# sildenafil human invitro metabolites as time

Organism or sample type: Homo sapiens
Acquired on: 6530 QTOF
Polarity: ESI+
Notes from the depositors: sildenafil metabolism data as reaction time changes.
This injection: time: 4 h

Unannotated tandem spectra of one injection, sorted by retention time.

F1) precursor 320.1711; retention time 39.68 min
285.0763 5
266.1665 5
256.0196 7
240.8338 7
221.1940 5
221.1579 13
217.1278 11
217.0843 17
214.0900 6
204.8630 61
202.9082 100
188.9021 15
186.9360 14
185.2046 19
179.7965 5
174.8794 13
144.9078 22
142.9356 23
141.9220 6
140.9127 12
136.9232 9
135.0042 9
134.0128 6
128.8744 26

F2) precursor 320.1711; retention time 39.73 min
316.1623 5
256.8230 21
234.8154 5
229.0994 22
227.1740 8
220.9124 15
215.8697 16
215.0141 5
204.9088 18
202.9102 67
186.9517 15
176.9732 5
176.9314 8
175.0863 16
160.9785 6
160.9426 10
158.8613 6
144.9446 6
141.0988 6
140.9517 100
130.8682 9
128.9384 18
127.8933 14
125.1260 5
119.8425 5
114.9828 50
109.0062 26
100.9954 5

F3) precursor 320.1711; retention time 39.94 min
262.2213 6
246.8938 5
242.1081 5
232.9812 6
230.2630 8
228.2405 6
227.1163 6
226.0060 6
208.9631 6
202.9098 100
198.9320 26
188.9570 9
188.9196 16
184.1039 5
175.0581 42
164.8400 7
162.8314 9
159.0688 8
158.9337 9
151.8600 7
146.9136 15
132.0255 6
128.9719 11
128.9385 16
122.0388 23
116.9211 10
108.1122 5
100.0431 33

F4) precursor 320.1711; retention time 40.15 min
287.9362 5
256.8741 5
256.8260 25
240.8548 18
204.0677 10
202.9096 82
194.1976 5
192.8545 51
188.9052 9
164.8898 6
158.9677 6
141.1226 5
140.9625 27
132.8992 13
120.0211 7
115.1509 7
115.0217 100
111.9005 33
100.0540 8

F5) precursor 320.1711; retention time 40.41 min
250.8335 7
239.2751 3
215.2744 4
203.0067 4
202.9073 100
196.8392 3
183.9236 7
183.0052 3
181.2100 4
165.9132 4
165.8681 9
152.9152 11
120.9494 12
109.9683 5
106.9551 9
105.0074 10

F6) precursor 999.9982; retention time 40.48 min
909.7212 5
896.6122 4
896.3026 8
863.7163 10
733.6117 4
705.3373 5
616.6797 5
574.2972 5
555.5793 4
550.0741 8
543.7817 7
543.6506 7
543.4950 100
469.3495 6
461.1445 6
336.1230 4
327.3959 4
312.0255 5
302.0327 4
291.8594 8
252.1981 5
248.1580 5
247.9798 5
240.8183 4
240.0727 5
198.2471 4
145.0724 4
131.9827 5

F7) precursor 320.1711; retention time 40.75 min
296.7438 6
293.9103 5
290.9246 6
287.3473 9
244.8863 8
228.8692 7
220.9192 8
204.8645 7
202.9076 100
185.0462 5
178.0835 19
176.9673 41
175.8269 6
172.9415 16
162.9007 14
158.9183 45
152.9012 27
140.9514 16
137.0783 6
133.9300 9
132.8984 5
129.1030 6
115.8909 10
106.0685 5
100.0526 11

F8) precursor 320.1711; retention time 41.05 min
265.3172 6
256.8152 13
229.7478 6
228.7829 16
222.7801 7
220.9297 14
213.8631 10
203.0608 51
202.9036 100
201.9720 12
190.9475 53
188.8975 20
184.8956 36
164.9159 51
163.8979 22
160.9029 38
144.9883 62
140.9594 10
140.9185 12
131.8933 25
128.9501 14
127.8493 6
118.9268 13
114.8925 7
110.9615 57
103.0060 7
102.9650 27
100.0452 55

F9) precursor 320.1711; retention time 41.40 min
305.0647 5
279.0880 6
262.2868 8
256.8189 46
247.2570 8
220.9243 16
217.2442 5
212.8540 8
204.8998 30
202.9053 100
200.8960 29
177.9131 5
174.1231 6
174.0630 23
172.9211 9
172.8622 14
164.9133 13
164.8720 43
162.9036 12
150.8373 36
144.9147 21
142.9437 42
124.0723 9
109.9893 5
105.0754 5

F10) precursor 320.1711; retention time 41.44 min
303.9376 5
274.8408 10
250.9537 5
244.9400 5
244.8550 28
241.0734 15
227.8458 6
227.2370 6
227.1916 6
222.9137 17
215.9354 5
215.8727 10
211.1452 7
203.0842 7
202.9074 100
194.9085 6
175.9716 5
172.8490 11
142.8850 26
136.9221 10
127.9967 6
119.9239 5

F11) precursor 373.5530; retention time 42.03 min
356.8243 7
284.0285 3
280.8694 6
274.8274 6
270.3003 4
268.9129 3
268.8818 5
232.9693 14
208.9282 10
208.8662 3
204.0549 8
194.8949 3
193.8096 7
193.0680 7
181.8752 8
169.9714 3
164.8746 13
152.0788 4
149.1054 3
138.0503 11
136.0614 100
133.9693 12
129.0029 6
128.9644 6
128.8701 12
120.9396 36
119.0358 12
108.0411 47
